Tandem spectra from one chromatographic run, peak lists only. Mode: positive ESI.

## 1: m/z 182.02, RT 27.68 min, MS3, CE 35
-----
136.071 | 167
164.950 | 999
-----

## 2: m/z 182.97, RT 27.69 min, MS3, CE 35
-----
137.055 | 169
165.171 | 83
165.967 | 999
-----

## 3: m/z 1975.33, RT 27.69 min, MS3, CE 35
-----
1857.367 | 50
1876.652 | 42
1900.276 | 227
1901.340 | 259
1905.239 | 175
1917.431 | 155
1924.474 | 109
1929.765 | 66
1932.872 | 69
1936.853 | 197
1942.257 | 166
1952.060 | 544
1956.164 | 88
1957.552 | 999
1960.522 | 50
1962.024 | 583
1968.417 | 44
1971.226 | 107
-----

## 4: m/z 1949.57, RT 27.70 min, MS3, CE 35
-----
1805.504 | 79
1814.081 | 51
1834.898 | 50
1867.044 | 448
1870.513 | 81
1883.758 | 66
1898.134 | 122
1903.426 | 225
1904.781 | 65
1911.957 | 130
1913.655 | 768
1916.768 | 300
1923.718 | 45
1927.936 | 157
1933.649 | 79
1934.624 | 999
1936.203 | 94
1939.167 | 574
1941.032 | 403
1942.581 | 69
1944.115 | 91
-----

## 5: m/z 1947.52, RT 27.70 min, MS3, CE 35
-----
1745.305 | 382
1760.779 | 67
1803.193 | 87
1806.019 | 101
1848.243 | 663
1851.533 | 81
1854.185 | 96
1863.128 | 203
1874.471 | 999
1893.521 | 111
1897.365 | 72
1902.016 | 237
1906.769 | 99
1907.708 | 288
1914.557 | 117
1930.785 | 165
1932.150 | 320
1936.754 | 123
1938.938 | 626
1943.932 | 982
1945.222 | 129
1945.951 | 874
-----

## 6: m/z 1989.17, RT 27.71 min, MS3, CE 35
-----
1831.365 | 93
1838.034 | 47
1884.800 | 47
1885.990 | 70
1889.092 | 62
1911.939 | 170
1916.598 | 55
1928.854 | 60
1930.880 | 221
1948.301 | 114
1955.356 | 56
1958.013 | 112
1963.712 | 168
1978.486 | 116
1980.486 | 108
1983.635 | 999
1987.450 | 77
-----

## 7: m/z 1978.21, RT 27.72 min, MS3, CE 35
-----
1770.285 | 57
1802.107 | 188
1816.643 | 999
1825.618 | 43
1853.805 | 120
1879.934 | 91
1881.993 | 215
1891.167 | 54
1912.978 | 79
1918.625 | 416
1924.090 | 57
1928.111 | 44
1934.598 | 49
1944.686 | 658
1959.031 | 89
1965.519 | 74
1972.621 | 131
-----

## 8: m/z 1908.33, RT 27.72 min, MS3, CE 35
-----
1804.018 | 52
1833.774 | 41
1843.668 | 347
1857.818 | 999
1868.628 | 398
1874.074 | 271
1884.798 | 145
1887.482 | 61
1905.735 | 116
-----

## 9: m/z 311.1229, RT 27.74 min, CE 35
-----
136.982 | 41
165.003 | 159
166.067 | 160
182.016 | 999
183.018 | 898
294.140 | 87
295.210 | 121
-----

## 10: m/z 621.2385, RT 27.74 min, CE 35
-----
182.109 | 43
311.211 | 999
-----

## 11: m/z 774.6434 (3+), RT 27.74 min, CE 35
-----
676.591 | 286
728.151 | 148
739.870 | 192
746.367 | 358
763.012 | 243
788.938 | 599
789.585 | 830
844.316 | 250
845.100 | 190
853.204 | 999
917.766 | 978
973.347 | 170
982.223 | 808
1046.369 | 188
1047.269 | 152
1860.090 | 209
1922.894 | 697
1946.910 | 170
1975.284 | 142
1976.912 | 450
1989.279 | 231
1995.684 | 302
-----

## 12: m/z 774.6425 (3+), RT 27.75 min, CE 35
-----
746.040 | 226
753.501 | 166
763.177 | 229
789.230 | 999
844.540 | 337
853.183 | 766
917.678 | 797
982.008 | 300
982.678 | 202
1046.642 | 198
1919.574 | 756
1923.991 | 172
1926.340 | 297
1945.870 | 165
1948.394 | 218
1954.672 | 328
1962.993 | 145
1972.577 | 215
1977.857 | 463
1979.786 | 474
1982.441 | 154
1991.063 | 235
-----

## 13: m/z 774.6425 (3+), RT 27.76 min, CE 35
-----
618.272 | 196
676.667 | 218
739.803 | 131
746.218 | 326
763.051 | 293
789.198 | 999
790.058 | 259
844.569 | 301
845.525 | 140
853.231 | 792
854.126 | 177
917.542 | 494
918.256 | 392
973.793 | 138
982.279 | 448
983.112 | 187
1046.520 | 162
1047.315 | 163
1933.283 | 174
1979.690 | 122
1981.816 | 159
1998.308 | 348
-----

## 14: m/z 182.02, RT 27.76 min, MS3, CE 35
-----
136.033 | 196
165.019 | 999
-----

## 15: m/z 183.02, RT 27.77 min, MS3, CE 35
-----
137.075 | 157
164.976 | 52
165.989 | 999
-----

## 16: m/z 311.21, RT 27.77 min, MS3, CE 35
-----
165.050 | 220
182.085 | 999
292.970 | 53
-----

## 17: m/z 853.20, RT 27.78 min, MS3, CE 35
-----
271.821 | 64
303.538 | 127
787.030 | 103
792.639 | 779
822.761 | 65
835.779 | 343
836.419 | 130
844.468 | 999
-----

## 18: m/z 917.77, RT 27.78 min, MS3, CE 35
-----
565.397 | 431
724.971 | 151
789.113 | 999
853.186 | 312
861.230 | 602
908.486 | 803
-----

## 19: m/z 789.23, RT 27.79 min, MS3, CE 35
-----
251.854 | 131
298.531 | 130
346.425 | 459
481.373 | 120
518.090 | 224
561.028 | 141
673.056 | 170
737.033 | 174
745.279 | 999
766.728 | 239
772.012 | 684
780.392 | 618
783.588 | 101
-----

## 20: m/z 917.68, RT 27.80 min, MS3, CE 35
-----
506.132 | 61
745.580 | 112
787.343 | 41
787.975 | 122
789.035 | 999
801.067 | 70
844.503 | 193
856.322 | 140
877.588 | 81
882.578 | 49
899.877 | 653
900.834 | 49
908.347 | 888
909.031 | 284
-----

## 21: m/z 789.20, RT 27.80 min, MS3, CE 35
-----
572.037 | 125
585.649 | 144
617.410 | 101
650.936 | 125
655.571 | 98
660.157 | 194
672.397 | 186
673.135 | 93
680.856 | 184
716.052 | 164
723.081 | 178
725.750 | 403
728.014 | 124
736.706 | 310
737.631 | 250
745.989 | 283
748.921 | 218
755.048 | 118
758.095 | 197
771.988 | 669
775.274 | 111
780.229 | 999
-----

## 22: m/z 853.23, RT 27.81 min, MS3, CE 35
-----
648.246 | 115
836.498 | 819
844.503 | 999
845.238 | 256
-----

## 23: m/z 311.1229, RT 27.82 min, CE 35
-----
136.033 | 50
164.989 | 180
181.997 | 999
294.162 | 85
-----

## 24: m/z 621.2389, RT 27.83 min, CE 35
-----
311.307 | 999
364.127 | 75
442.496 | 54
461.876 | 161
555.746 | 68
599.630 | 49
-----

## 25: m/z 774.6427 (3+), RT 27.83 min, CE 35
-----
762.921 | 110
788.983 | 150
789.583 | 116
844.338 | 79
853.200 | 310
917.454 | 103
918.129 | 137
982.331 | 127
1046.428 | 83
1919.378 | 60
1924.376 | 99
1936.595 | 873
1944.640 | 67
1957.607 | 236
1969.677 | 963
1970.308 | 215
1979.066 | 61
1981.735 | 353
1992.367 | 114
1994.261 | 179
1995.873 | 999
1998.595 | 217
-----

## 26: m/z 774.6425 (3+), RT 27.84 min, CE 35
-----
917.897 | 89
1881.882 | 398
1893.847 | 66
1925.926 | 93
1927.476 | 280
1930.817 | 185
1936.244 | 379
1942.774 | 196
1943.879 | 90
1947.939 | 50
1948.855 | 50
1954.979 | 51
1976.259 | 292
1979.536 | 209
1981.144 | 97
1984.837 | 446
1987.732 | 409
1989.098 | 999
1990.366 | 72
1994.669 | 275
1995.440 | 53
1996.972 | 187
-----

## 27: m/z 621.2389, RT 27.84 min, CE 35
-----
312.224 | 396
505.161 | 285
581.170 | 999
604.240 | 255
-----

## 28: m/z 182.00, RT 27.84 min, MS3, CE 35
-----
136.052 | 165
164.970 | 999
-----

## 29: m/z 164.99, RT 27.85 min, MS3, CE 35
-----
118.945 | 242
122.941 | 283
146.943 | 999
-----

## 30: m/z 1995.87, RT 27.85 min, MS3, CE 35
-----
1842.963 | 230
1907.052 | 208
1907.894 | 483
1918.885 | 721
1922.193 | 210
1932.063 | 319
1938.288 | 186
1945.847 | 999
1947.988 | 141
1949.276 | 289
1965.658 | 303
1969.742 | 155
1973.240 | 121
1974.022 | 379
1977.173 | 115
1977.826 | 154
1979.305 | 188
1981.170 | 281
1982.209 | 113
1983.815 | 171
1984.571 | 409
1987.749 | 922
-----

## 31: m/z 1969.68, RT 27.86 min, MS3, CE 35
-----
1821.666 | 50
1874.671 | 159
1879.205 | 571
1880.840 | 97
1885.578 | 69
1886.418 | 290
1897.128 | 87
1901.432 | 68
1906.128 | 225
1909.234 | 54
1910.390 | 164
1911.957 | 58
1929.695 | 48
1932.289 | 124
1934.194 | 91
1935.200 | 65
1940.255 | 54
1946.795 | 999
1949.599 | 105
1959.656 | 156
1964.459 | 110
1966.610 | 317
-----

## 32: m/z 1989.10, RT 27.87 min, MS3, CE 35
-----
1795.234 | 63
1806.968 | 77
1827.070 | 100
1882.302 | 167
1891.486 | 132
1919.520 | 111
1924.908 | 47
1928.058 | 114
1948.620 | 286
1952.841 | 69
1961.043 | 197
1966.059 | 999
1982.114 | 227
-----

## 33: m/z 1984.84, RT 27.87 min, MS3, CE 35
-----
1812.503 | 117
1814.607 | 736
1830.402 | 78
1838.380 | 359
1875.331 | 341
1893.574 | 124
1894.720 | 217
1906.032 | 177
1907.972 | 340
1914.616 | 314
1916.350 | 763
1933.562 | 86
1934.762 | 999
1936.947 | 460
1940.906 | 79
1948.509 | 115
1957.100 | 94
1965.435 | 833
1976.633 | 394
1980.453 | 91
1981.100 | 175
1981.773 | 98
-----

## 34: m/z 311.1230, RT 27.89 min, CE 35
-----
136.063 | 52
165.045 | 165
182.077 | 999
294.173 | 73
-----

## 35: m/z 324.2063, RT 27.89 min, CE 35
-----
268.160 | 999
-----

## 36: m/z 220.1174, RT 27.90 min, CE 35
-----
89.983 | 158
184.087 | 274
202.019 | 999
-----

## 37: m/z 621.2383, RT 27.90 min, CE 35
-----
183.807 | 802
275.149 | 680
302.228 | 309
311.293 | 270
319.089 | 670
328.031 | 558
329.331 | 204
365.160 | 538
417.691 | 511
471.504 | 376
577.260 | 233
603.077 | 271
604.094 | 999
-----

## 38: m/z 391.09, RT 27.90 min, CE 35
-----
149.027 | 999
166.884 | 483
180.991 | 118
278.969 | 794
326.354 | 64
373.285 | 122
-----

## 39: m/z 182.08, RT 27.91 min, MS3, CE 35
-----
135.952 | 188
164.933 | 999
-----

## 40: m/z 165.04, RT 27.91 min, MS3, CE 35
-----
119.025 | 189
122.941 | 140
146.987 | 999
-----

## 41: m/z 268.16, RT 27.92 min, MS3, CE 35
-----
212.037 | 999
252.144 | 90
-----

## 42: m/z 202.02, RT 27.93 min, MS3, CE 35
-----
116.011 | 171
123.986 | 50
141.963 | 80
166.039 | 66
174.014 | 161
183.957 | 999
-----

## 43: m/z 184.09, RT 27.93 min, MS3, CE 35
-----
85.891 | 45
124.076 | 250
141.927 | 999
166.048 | 332
-----

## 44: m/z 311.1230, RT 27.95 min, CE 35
-----
165.064 | 155
182.022 | 999
294.211 | 94
-----

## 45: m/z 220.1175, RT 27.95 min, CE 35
-----
89.932 | 149
184.040 | 227
202.056 | 999
-----

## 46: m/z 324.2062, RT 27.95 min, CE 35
-----
268.138 | 999
-----

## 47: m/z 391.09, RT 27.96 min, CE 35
-----
148.974 | 999
166.907 | 360
181.087 | 129
260.246 | 174
260.970 | 129
278.965 | 836
326.184 | 239
372.821 | 266
-----

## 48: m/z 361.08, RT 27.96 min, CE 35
-----
151.072 | 379
170.024 | 156
181.194 | 134
185.000 | 95
186.118 | 86
213.037 | 524
214.236 | 164
221.177 | 49
232.089 | 55
233.085 | 41
244.187 | 126
258.956 | 86
271.160 | 97
275.102 | 136
280.009 | 119
315.224 | 434
319.995 | 123
341.331 | 45
343.236 | 999
-----

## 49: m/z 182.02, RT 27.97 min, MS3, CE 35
-----
135.941 | 157
164.916 | 999
-----

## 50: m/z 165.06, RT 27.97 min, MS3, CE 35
-----
118.887 | 208
123.017 | 215
146.969 | 999
-----

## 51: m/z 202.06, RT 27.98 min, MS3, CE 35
-----
115.972 | 141
124.072 | 43
141.895 | 111
166.051 | 42
174.077 | 157
183.949 | 999
-----

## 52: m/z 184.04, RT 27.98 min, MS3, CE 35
-----
85.887 | 46
124.026 | 276
141.896 | 999
156.092 | 122
166.062 | 236
-----

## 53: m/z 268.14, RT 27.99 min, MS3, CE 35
-----
212.032 | 999
252.254 | 60
-----

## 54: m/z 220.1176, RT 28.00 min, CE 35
-----
89.935 | 186
184.077 | 207
202.094 | 999
-----

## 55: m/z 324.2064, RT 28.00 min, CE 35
-----
268.180 | 999
-----

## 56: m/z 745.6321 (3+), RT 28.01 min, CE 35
-----
736.748 | 41
809.690 | 118
874.013 | 81
938.819 | 111
1003.134 | 54
1868.133 | 53
1890.036 | 70
1899.642 | 90
1906.941 | 91
1918.834 | 215
1921.768 | 56
1928.613 | 59
1929.423 | 157
1936.686 | 47
1941.002 | 101
1958.034 | 48
1959.601 | 73
1966.408 | 47
1973.443 | 227
1977.178 | 57
1985.289 | 76
1987.186 | 999
-----

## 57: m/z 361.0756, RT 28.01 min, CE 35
-----
151.057 | 363
185.026 | 55
185.990 | 43
207.783 | 56
213.038 | 502
214.223 | 45
246.294 | 62
286.103 | 54
314.849 | 87
316.334 | 52
317.299 | 61
342.779 | 999
-----

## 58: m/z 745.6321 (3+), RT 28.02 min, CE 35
-----
809.601 | 40
1874.583 | 74
1921.512 | 43
1925.205 | 40
1932.621 | 261
1937.449 | 91
1938.443 | 398
1952.973 | 94
1956.378 | 57
1970.204 | 193
1973.889 | 239
1984.273 | 999
1985.373 | 375
1989.689 | 289
1995.068 | 41
1996.183 | 82
-----

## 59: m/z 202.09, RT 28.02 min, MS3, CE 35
-----
115.908 | 147
141.996 | 80
165.961 | 50
174.094 | 177
184.067 | 999
-----

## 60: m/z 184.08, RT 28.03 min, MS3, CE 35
-----
124.087 | 121
141.809 | 999
156.089 | 105
166.099 | 333
-----

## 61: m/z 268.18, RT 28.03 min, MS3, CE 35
-----
212.141 | 999
252.214 | 45
-----

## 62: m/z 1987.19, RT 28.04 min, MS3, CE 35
-----
1820.552 | 62
1862.355 | 91
1919.333 | 47
1923.097 | 55
1927.423 | 99
1945.380 | 45
1953.279 | 242
1955.922 | 127
1961.151 | 212
1961.804 | 999
1965.149 | 40
1967.035 | 391
1968.258 | 130
1976.779 | 152
1982.834 | 294
1985.353 | 51
-----

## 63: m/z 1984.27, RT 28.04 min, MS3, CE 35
-----
1820.254 | 142
1854.154 | 53
1875.010 | 49
1883.403 | 41
1886.611 | 670
1915.058 | 176
1926.107 | 95
1935.095 | 394
1941.862 | 46
1947.764 | 205
1951.788 | 999
1955.026 | 308
1957.579 | 42
1962.051 | 134
1963.509 | 62
1965.370 | 83
1966.980 | 94
1968.208 | 164
1971.079 | 161
1972.642 | 331
1974.622 | 830
1977.314 | 64
-----

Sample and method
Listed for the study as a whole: food metagenome, blank sample
MS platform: LTQ-FT (Thermo Fisher Scientific)
Run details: food: Tofu; organism: food metagenome
Study: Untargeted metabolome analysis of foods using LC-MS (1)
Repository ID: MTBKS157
